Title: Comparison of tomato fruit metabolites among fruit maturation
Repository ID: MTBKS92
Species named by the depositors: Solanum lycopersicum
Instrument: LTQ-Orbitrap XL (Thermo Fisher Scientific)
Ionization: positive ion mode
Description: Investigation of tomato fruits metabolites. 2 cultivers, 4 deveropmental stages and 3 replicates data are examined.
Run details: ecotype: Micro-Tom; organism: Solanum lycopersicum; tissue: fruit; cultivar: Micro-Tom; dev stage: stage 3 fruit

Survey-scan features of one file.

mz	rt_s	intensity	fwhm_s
145.050	679	1.0e6	10
464.212	679	7.6e5	13
160.141	679	4.6e5	4
168.654	681	2.9e6	6
177.167	684	8.6e6	14
353.327	684	5.0e6	16
168.654	684	4.4e6	16
203.223	684	1.7e6	16
151.112	684	1.1e6	16
160.141	684	1.1e6	14
127.039	684	8.1e5	18
445.182	684	6.6e5	15
195.065	689	1.1e6	13
102.091	689	1.0e6	12
127.039	689	9.2e5	7
357.118	689	4.6e5	13
102.091	694	1.1e6	7
145.050	696	1.2e6	6
127.039	696	9.6e5	7
227.128	698	2.2e6	14
387.201	699	1.2e6	15
177.168	701	2.8e6	9
178.175	701	1.4e6	15
169.662	701	7.1e5	15
355.343	701	6.9e5	16
372.129	701	6.2e5	15
207.138	701	5.0e5	16
355.102	702	9.1e5	15
400.218	704	1.2e6	12
406.207	705	6.7e6	21
227.128	705	4.1e6	11
389.181	705	1.4e6	14
794.381	705	4.9e5	9
225.149	716	4.8e5	11
102.091	718	1.9e6	6
232.191	719	7.4e5	11
102.091	723	1.7e6	15
444.165	728	4.4e5	12
225.076	729	9.2e5	12
773.213	733	1.1e6	13
102.091	735	1.7e6	7
235.180	744	5.6e6	63
540.229	746	1.0e6	13
264.147	748	7.9e5	13
102.091	752	1.5e6	12
307.176	753	9.4e5	12
127.039	757	6.5e5	21
408.223	760	1.5e6	21
229.143	760	9.2e5	21
219.149	766	2.8e6	7
145.050	767	9.4e5	12
130.050	767	4.9e5	10
464.176	769	2.1e6	12
556.148	769	6.7e5	11
219.149	770	5.1e6	11
102.091	770	1.6e6	13
145.050	779	1.0e6	6
127.039	779	7.6e5	7
102.091	784	1.6e6	17
434.202	785	1.9e6	12
339.107	785	1.2e6	15
102.091	789	1.8e6	28
474.176	801	6.4e5	12
492.186	801	5.9e5	12
145.050	804	8.2e5	13
412.218	808	1.2e6	11
102.091	814	1.2e6	8
492.207	814	4.9e5	13
757.219	816	1.0e6	10
145.050	821	9.3e5	13
127.039	821	6.7e5	11
420.223	823	8.5e5	20
258.170	825	6.9e5	20
232.191	830	5.3e5	11
102.091	836	1.4e6	11
127.039	843	8.3e5	41
102.091	848	1.4e6	28
145.050	855	1.2e6	32
422.202	862	1.3e6	14
145.050	869	1.0e6	9
374.145	873	8.9e5	14
102.091	884	1.7e6	44
145.050	897	9.7e5	29
127.039	897	6.6e5	29
420.223	908	1.7e6	34
102.091	908	1.3e6	11
258.170	910	9.3e5	40
490.228	913	2.2e6	11
189.127	913	9.3e5	11
473.202	913	8.7e5	12
430.255	917	2.0e6	14
361.149	918	5.1e5	11
378.176	918	4.9e5	13
102.091	922	1.7e6	17
214.180	922	5.5e5	13
291.097	925	6.7e6	15
273.087	925	5.0e5	15
102.091	931	1.3e6	11
145.050	931	9.4e5	22
127.039	931	6.2e5	29
473.202	937	6.7e5	11
273.076	949	1.5e6	13
394.095	950	3.7e6	11
268.202	955	2.3e6	14
102.091	958	1.2e6	6
858.266	961	1.3e6	12
145.050	961	1.0e6	15
127.039	961	7.0e5	12
679.187	961	5.7e5	12
102.091	965	1.5e6	10
354.176	965	8.0e5	14
102.091	970	1.2e6	12
127.039	973	7.2e5	16
145.050	975	1.1e6	16
102.091	979	1.3e6	12
446.181	991	5.2e5	10
743.203	996	4.3e6	11
611.161	996	5.0e5	9
268.202	1001	9.8e6	15
148.638	1001	4.8e5	5
444.223	1002	9.4e5	12
427.196	1002	7.3e5	12
265.143	1002	6.8e5	12
247.133	1002	5.5e5	12
533.259	1004	5.5e5	12
148.638	1005	7.3e5	10
102.091	1007	1.4e6	10
695.365	1011	3.7e6	10
145.050	1011	1.1e6	15
145.050	1013	1.0e6	13
102.091	1013	1.0e6	10
623.315	1017	2.1e6	12
772.448	1017	1.2e6	12
611.161	1021	7.6e5	11
145.050	1026	1.1e6	14
446.181	1028	1.7e6	12
284.128	1028	9.5e5	12
145.050	1037	1.1e6	20
400.244	1039	7.0e6	14
127.039	1039	7.7e5	22
436.218	1043	1.5e6	12
102.091	1045	1.4e6	37
580.160	1045	5.4e5	14
476.191	1053	9.1e5	12
145.050	1057	1.1e6	18
611.160	1058	2.6e7	15
303.050	1058	2.4e6	12
599.197	1058	2.4e6	13
465.103	1058	1.2e6	15
1221.314	1058	4.8e5	12
127.039	1069	7.7e5	19
145.050	1077	1.3e6	63
727.208	1079	1.6e6	10
314.139	1081	5.2e5	12
476.191	1082	1.4e6	12
102.091	1082	1.4e6	25
102.091	1089	1.3e6	11
643.312	1093	1.3e6	10
725.347	1093	1.0e6	11
976.511	1093	4.4e5	11
812.443	1095	8.2e5	10
127.039	1099	8.1e5	50
644.320	1113	1.7e7	10
814.458	1113	1.2e7	10
1270.606	1113	4.3e6	10
295.102	1113	3.3e6	10
457.155	1113	2.6e6	10
652.405	1113	2.5e6	10
325.113	1113	1.4e6	10
1271.108	1113	1.3e6	7
554.780	1113	7.6e5	10
635.807	1113	4.6e5	10
976.511	1115	5.7e5	12
725.347	1116	6.1e5	12
163.060	1116	4.7e5	37
632.320	1128	2.2e6	11
790.458	1128	1.1e6	11
476.212	1134	2.3e6	12
145.050	1135	1.2e6	27
102.091	1146	1.5e6	34
127.039	1147	8.0e5	8
918.506	1150	1.0e6	10
435.128	1150	5.1e5	13
102.091	1152	1.4e6	8
298.285	1159	6.7e5	16
238.191	1160	7.3e5	16
568.239	1163	1.4e6	12
343.102	1163	6.2e5	12
595.166	1168	8.1e6	12
145.050	1168	1.1e6	47
287.055	1168	8.2e5	12
127.039	1168	7.1e5	43
449.108	1168	4.6e5	12
102.091	1171	1.4e6	26
725.347	1177	6.6e5	10
325.113	1180	6.4e5	12
644.320	1182	5.9e6	10
814.458	1182	4.4e6	10
295.102	1182	1.4e6	12
1270.607	1182	1.2e6	10
457.155	1182	1.0e6	12
652.405	1182	9.1e5	10
102.091	1183	1.5e6	14
499.123	1187	1.5e6	10
517.134	1187	5.0e5	10
643.312	1194	8.4e5	12
812.443	1196	5.8e5	13
841.350	1198	2.6e6	11
127.039	1202	7.5e5	15
102.091	1206	1.2e6	7
145.050	1206	1.1e6	19
725.346	1215	6.7e6	10
976.511	1216	4.3e6	10
1432.659	1216	1.5e6	10
102.091	1218	1.7e6	33
127.039	1218	7.6e5	32
1268.590	1220	3.6e6	10
1269.093	1220	7.6e5	10
643.312	1221	8.6e6	11
812.443	1221	7.0e6	11
650.390	1221	1.5e6	11
592.384	1226	5.2e5	10
659.325	1228	5.3e6	8
487.166	1228	6.7e5	33
1300.617	1229	1.2e6	8
734.352	1229	8.1e5	6
653.325	1232	7.0e6	6
832.469	1232	4.9e6	7
670.416	1232	1.0e6	7
1279.612	1234	1.8e6	8
141.290	1234	1.3e6	4
1288.617	1234	1.1e6	7
145.050	1235	1.2e6	10
473.754	1235	5.4e5	22
554.780	1236	1.2e6	27
976.511	1236	1.2e6	25
817.467	1236	7.5e5	25
1270.606	1238	5.0e7	20
1271.108	1238	2.2e7	20
652.405	1238	8.8e6	22
141.290	1238	2.5e6	10
141.235	1238	1.5e6	8
847.407	1238	1.0e6	20
634.395	1238	9.8e5	8
563.294	1238	8.6e5	8
141.402	1238	6.8e5	17
490.353	1238	5.8e5	8
141.179	1239	3.4e6	7
1108.554	1239	2.0e6	10
163.060	1239	1.3e6	25
488.759	1239	6.0e5	24
145.050	1241	1.3e6	18
635.807	1241	1.0e6	25
1274.618	1241	5.9e5	18
1270.559	1241	5.3e5	17
141.346	1241	4.8e5	18
814.458	1242	3.7e7	25
295.102	1242	8.3e6	25
457.155	1242	5.4e6	27
325.113	1242	3.6e6	27
847.741	1242	1.5e6	18
848.076	1242	8.6e5	18
555.282	1242	7.3e5	25
619.208	1242	6.7e5	25
576.389	1242	5.7e5	10
646.326	1242	4.6e5	29
259.081	1242	4.5e5	24
916.490	1246	5.7e5	11
1050.548	1248	1.9e6	13
594.400	1249	4.1e6	20
534.291	1249	1.4e6	24
644.320	1252	2.1e7	29
662.765	1252	5.6e5	28
534.793	1253	7.0e5	24
517.134	1259	5.0e6	11
499.123	1259	2.2e6	11
902.384	1259	9.1e5	11
629.315	1271	6.4e5	13
570.283	1271	6.2e5	11
651.310	1271	6.2e5	13
828.438	1271	6.2e5	9
457.207	1271	4.8e5	13
230.102	1273	4.4e5	318
102.091	1274	1.5e6	35
145.050	1274	1.1e6	6
102.056	1276	6.7e5	11
841.350	1276	5.4e5	9
102.056	1281	1.8e6	5
102.168	1281	9.2e5	6
102.056	1285	2.9e6	5
127.039	1286	7.2e5	7
918.505	1287	6.2e7	16
102.056	1287	4.3e6	9
102.168	1287	2.1e6	12
102.279	1287	6.2e5	16
594.400	1290	1.4e7	12
432.347	1290	4.0e6	12
325.113	1290	3.0e6	12
468.270	1290	2.7e6	13
756.453	1290	2.0e6	13
145.050	1290	1.1e6	15
918.473	1290	6.1e5	11
921.514	1291	2.1e6	16
102.091	1291	1.3e6	9
102.056	1295	3.5e6	10
145.050	1300	1.0e6	23
457.207	1304	7.6e5	13
102.091	1306	1.5e6	10
295.102	1306	7.1e5	31
457.155	1306	6.2e5	29
1050.548	1306	5.8e5	11
534.291	1306	5.8e5	11
610.395	1308	2.0e6	10
542.288	1308	1.6e6	10
273.076	1311	1.7e6	13
435.128	1311	9.9e5	13
889.240	1311	4.7e5	10
572.299	1315	1.5e6	10
670.416	1315	9.5e5	10
127.039	1315	6.5e5	37
650.390	1322	6.2e5	10
1106.538	1322	4.7e5	10
888.495	1324	6.3e5	14
629.315	1329	7.0e5	10
652.405	1330	5.8e5	25
102.091	1332	1.5e6	12
145.050	1337	8.3e5	8
679.297	1341	6.9e5	12
435.128	1349	3.1e6	12
145.050	1352	9.0e5	12
127.039	1352	6.4e5	293
652.405	1356	1.6e7	10
563.294	1356	1.0e7	9
295.102	1356	4.3e6	9
457.155	1356	2.9e6	10
490.353	1356	2.8e6	9
325.113	1356	1.9e6	10
473.754	1356	7.0e5	9
163.060	1356	6.4e5	12
814.458	1356	6.3e5	12
554.780	1356	4.6e5	9
1108.553	1357	6.5e6	13
666.385	1357	1.4e6	9
570.283	1357	1.1e6	9
145.050	1357	8.0e5	5
102.091	1358	1.1e6	8
900.495	1360	1.6e6	11
1122.533	1360	4.9e5	12
810.415	1361	4.5e5	462
145.050	1362	8.3e5	20
284.128	1362	6.5e5	13
951.480	1372	2.2e6	10
968.506	1372	5.7e5	10
578.405	1375	6.5e6	11
526.293	1375	4.1e6	11
416.352	1375	1.1e6	11
1034.553	1376	2.7e6	11
1052.564	1376	8.6e5	9
102.091	1378	1.3e6	40
679.297	1384	6.2e6	11
145.050	1387	7.8e5	21
555.296	1395	3.4e6	10
636.410	1395	3.3e6	10
295.102	1395	1.0e6	12
457.155	1395	8.4e5	12
474.358	1395	7.2e5	10
325.113	1395	5.0e5	12
1110.569	1395	4.7e5	10
937.500	1397	1.1e6	10
1046.553	1400	7.0e5	12
532.293	1400	5.1e5	12
590.405	1400	5.1e5	11
102.091	1402	1.2e6	19
466.264	1407	2.5e6	12
102.091	1429	1.2e6	20
1050.548	1444	1.5e6	13
594.400	1444	6.2e5	11
102.091	1447	1.4e6	40
690.344	1464	1.3e6	12
652.405	1464	6.7e5	12
563.294	1464	6.4e5	12
1362.654	1466	1.3e6	12
906.506	1466	1.2e6	10
415.321	1466	5.4e5	12
289.071	1483	4.7e5	15
1032.537	1491	9.0e6	9
457.155	1491	1.3e6	11
114.727	1491	6.1e5	9
576.389	1492	6.6e6	11
525.286	1492	4.6e6	11
295.102	1492	1.6e6	11
414.337	1492	1.0e6	11
827.261	1496	7.9e5	10
102.091	1502	1.4e6	10
1098.569	1504	1.8e6	9
1063.532	1504	1.7e6	12
650.390	1509	7.4e5	17
636.410	1511	4.0e6	10
555.296	1511	2.5e6	10
1092.558	1511	2.3e6	10
